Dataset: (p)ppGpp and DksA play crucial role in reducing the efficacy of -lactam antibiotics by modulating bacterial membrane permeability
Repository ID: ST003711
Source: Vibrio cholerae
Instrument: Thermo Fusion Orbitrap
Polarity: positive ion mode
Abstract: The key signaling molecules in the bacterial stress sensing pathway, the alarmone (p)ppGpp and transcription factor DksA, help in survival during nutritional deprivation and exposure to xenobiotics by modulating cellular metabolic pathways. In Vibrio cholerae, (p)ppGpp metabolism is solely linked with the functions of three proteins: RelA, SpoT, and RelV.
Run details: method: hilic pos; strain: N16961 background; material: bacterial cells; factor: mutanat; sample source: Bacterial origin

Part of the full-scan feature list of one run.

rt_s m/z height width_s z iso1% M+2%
227 679.891 8.5e3 9 - - -
227 681.889 8.5e3 11 - - -
227 516.052 8.0e3 9 - - -
227 152.034 7.7e3 19 - - -
227 532.836 6.4e3 7 - - -
227 166.036 5.9e3 18 - - -
228 334.112 7.8e3 14 - - -
228 246.145 7.6e3 14 - - -
228 516.862 6.2e3 7 - - -
230 258.170 4.9e4 12 1 12 -
230 191.010 3.3e4 21 - - -
230 336.071 1.5e4 18 - - -
230 290.171 7.8e3 28 - - -
230 568.042 7.0e3 12 - - -
230 364.897 6.2e3 12 - - -
230 515.946 5.5e3 11 - - -
232 183.063 6.6e4 23 - - -
232 168.052 4.7e4 23 - - -
232 210.110 4.6e4 23 1 11 -
232 488.927 2.6e4 14 - - -
232 490.924 2.1e4 14 - - -
232 550.070 1.3e4 12 - - -
232 257.943 1.1e4 18 - - -
232 561.673 1.0e4 14 - - -
232 399.831 1.0e4 18 - - -
232 167.068 9.2e3 19 - - -
232 247.971 8.1e3 14 - - -
232 202.013 7.2e3 12 - - -
232 485.743 6.0e3 12 - - -
232 220.902 6.0e3 20 - - -
232 377.831 6.0e3 11 - - -
232 492.922 5.6e3 9 - - -
234 153.054 5.9e4 23 - - -
234 121.086 4.2e4 166 - - -
234 325.088 3.5e4 16 1 18 -
234 413.808 3.3e4 16 - - -
234 211.995 3.2e4 18 - - -
234 263.100 3.1e4 7 - - -
234 184.047 2.8e4 23 - - -
234 397.834 2.2e4 16 - - -
234 210.062 1.9e4 21 - - -
234 395.836 1.9e4 18 - - -
234 472.953 1.7e4 14 - - -
234 153.041 1.5e4 23 - - -
234 487.740 1.1e4 12 - - -
234 474.951 1.0e4 12 - - -
234 627.187 1.0e4 11 - - -
234 414.995 1.0e4 12 - - -
234 263.945 9.5e3 16 - - -
234 563.670 9.5e3 14 - - -
234 140.057 8.6e3 19 - - -
234 489.738 6.9e3 12 - - -
234 664.457 6.8e3 74 - - -
234 440.827 6.4e3 12 - - -
234 375.834 6.3e3 12 - - -
234 564.857 5.3e3 7 - - -
236 155.068 3.1e4 20 - - -
236 411.810 2.9e4 18 - - -
236 154.084 2.3e4 23 - - -
236 415.805 1.6e4 16 - - -
236 337.878 1.4e4 16 - - -
236 181.047 1.3e4 23 - - -
236 566.044 1.2e4 14 - - -
236 457.109 1.2e4 16 - - -
236 545.699 1.2e4 14 - - -
236 339.875 1.1e4 14 - - -
236 438.829 1.0e4 14 - - -
236 306.117 1.0e4 14 - - -
236 758.222 9.2e3 198 - - -
236 419.153 8.1e3 7 - - -
236 221.018 7.6e3 18 - - -
236 379.863 7.1e3 12 - - -
236 638.790 6.9e3 11 - - -
236 280.163 6.7e3 101 - - -
236 236.157 6.1e3 48 - - -
236 543.702 5.9e3 12 - - -
236 342.059 5.2e3 11 - - -
237 182.078 1.6e4 23 - - -
237 156.052 1.3e4 25 - - -
237 219.003 1.2e4 21 - - -
237 197.115 9.6e3 21 - - -
237 135.030 8.2e3 19 - - -
237 637.603 7.2e3 12 - - -
237 368.242 7.1e3 89 - - -
237 118.123 6.6e3 46 - - -
237 635.605 6.2e3 9 - - -
237 235.190 5.7e3 30 - - -
237 180.063 5.4e3 18 - - -
237 115.050 5.2e3 16 - - -
239 248.018 1.6e4 23 - - -
239 290.086 1.3e4 16 - - -
239 547.696 1.0e4 14 - - -
239 148.060 9.8e3 20 - - -
239 344.016 7.2e3 16 - - -
239 282.279 6.4e3 92 - - -
239 473.764 5.5e3 11 - - -
241 395.142 3.9e4 9 - - -
241 235.154 2.3e4 353 - - -
241 379.992 1.0e4 21 - - -
241 178.036 9.5e3 83 - - -
241 170.096 8.9e3 175 - - -
241 292.220 8.5e3 59 - - -
241 300.138 7.9e3 32 - - -
241 107.070 5.6e3 43 - - -
243 866.525 6.7e3 23 - - -
243 274.176 6.5e3 9 - - -
243 291.775 5.2e3 28 - - -
243 159.113 5.2e3 74 - - -
244 250.201 5.7e4 341 - - -
244 353.222 2.7e4 182 - - -
244 244.787 2.3e4 51 - - -
244 264.755 2.2e4 51 - - -
244 363.710 1.6e4 48 - - -
244 262.876 8.0e3 14 - - -
244 334.303 7.4e3 158 - - -
244 236.915 6.7e3 55 - - -
244 901.432 5.7e3 19 - - -
246 262.758 5.2e4 50 - - -
246 260.761 4.9e4 48 - - -
246 114.894 4.1e4 55 - - -
246 318.720 2.3e4 46 - - -
246 121.040 2.1e4 9 - - -
246 322.714 2.0e4 39 - - -
246 305.269 1.9e4 299 - - -
246 188.825 1.6e4 50 - - -
246 681.484 1.5e4 76 - - -
246 466.585 1.3e4 41 - - -
246 361.712 1.2e4 43 - - -
246 347.736 1.2e4 43 - - -
246 297.217 1.0e4 67 - - -
246 843.599 9.2e3 30 - - -
246 480.281 8.2e3 57 - - -
246 456.603 7.8e3 35 - - -
246 252.181 6.9e3 103 - - -
246 75.100 6.8e3 87 - - -
246 134.063 6.1e3 27 - - -
246 929.313 5.7e3 21 - - -
246 862.531 5.6e3 20 - - -
246 362.974 5.4e3 43 - - -
246 356.352 5.4e3 25 - - -
248 472.577 1.7e4 50 - - -
248 378.675 1.1e4 44 - - -
248 280.033 9.5e3 21 - - -
248 842.638 9.0e3 23 - - -
248 880.502 9.0e3 25 - - -
248 864.528 8.9e3 30 - - -
248 857.576 8.4e3 21 - - -
248 885.458 7.5e3 23 - - -
248 841.602 7.5e3 27 - - -
248 273.803 7.4e3 37 - - -
248 887.455 7.1e3 21 - - -
248 571.531 5.4e3 28 - - -
248 530.535 5.4e3 32 - - -
248 826.664 5.2e3 16 - - -
250 267.072 4.7e4 7 - - -
250 355.136 4.5e4 7 - - -
250 754.926 3.4e4 7 - - -
250 775.855 3.3e4 7 - - -
250 285.083 3.2e4 7 - - -
250 756.923 2.7e4 9 - - -
250 194.139 2.6e4 11 - - -
250 798.782 2.6e4 7 - - -
250 773.858 2.5e4 11 - - -
250 817.714 2.3e4 14 - - -
250 777.852 2.2e4 7 - - -
250 796.785 2.2e4 11 - - -
250 794.788 2.2e4 7 - - -
250 815.717 1.9e4 9 - - -
250 779.849 1.8e4 11 - - -
250 819.711 1.8e4 16 - - -
250 840.641 1.7e4 16 - - -
250 454.171 1.6e4 11 - - -
250 116.891 1.6e4 57 - - -
250 512.174 1.6e4 9 - - -
250 859.573 1.5e4 12 - - -
250 800.779 1.5e4 7 - - -
250 838.643 1.4e4 19 - - -
250 824.667 1.4e4 14 - - -
250 836.646 1.4e4 16 - - -
250 821.708 1.3e4 16 - - -
250 822.670 1.2e4 20 - - -
250 799.743 1.2e4 14 - - -
250 861.570 1.2e4 28 - - -
250 246.243 1.1e4 18 - - -
250 801.740 1.0e4 16 - - -
250 813.720 1.0e4 9 - - -
250 803.737 9.5e3 19 - - -
250 845.596 9.0e3 25 - - -
250 820.672 8.5e3 32 - - -
250 884.497 8.1e3 16 - - -
250 863.567 8.0e3 23 - - -
250 187.126 8.0e3 53 - - -
250 286.176 7.8e3 27 - - -
250 98.919 7.8e3 53 - - -
250 847.593 7.4e3 23 - - -
250 908.384 7.1e3 20 - - -
250 218.154 6.6e3 46 - - -
250 883.460 5.9e3 23 - - -
250 834.649 5.7e3 11 - - -
252 123.079 3.7e4 126 - - -
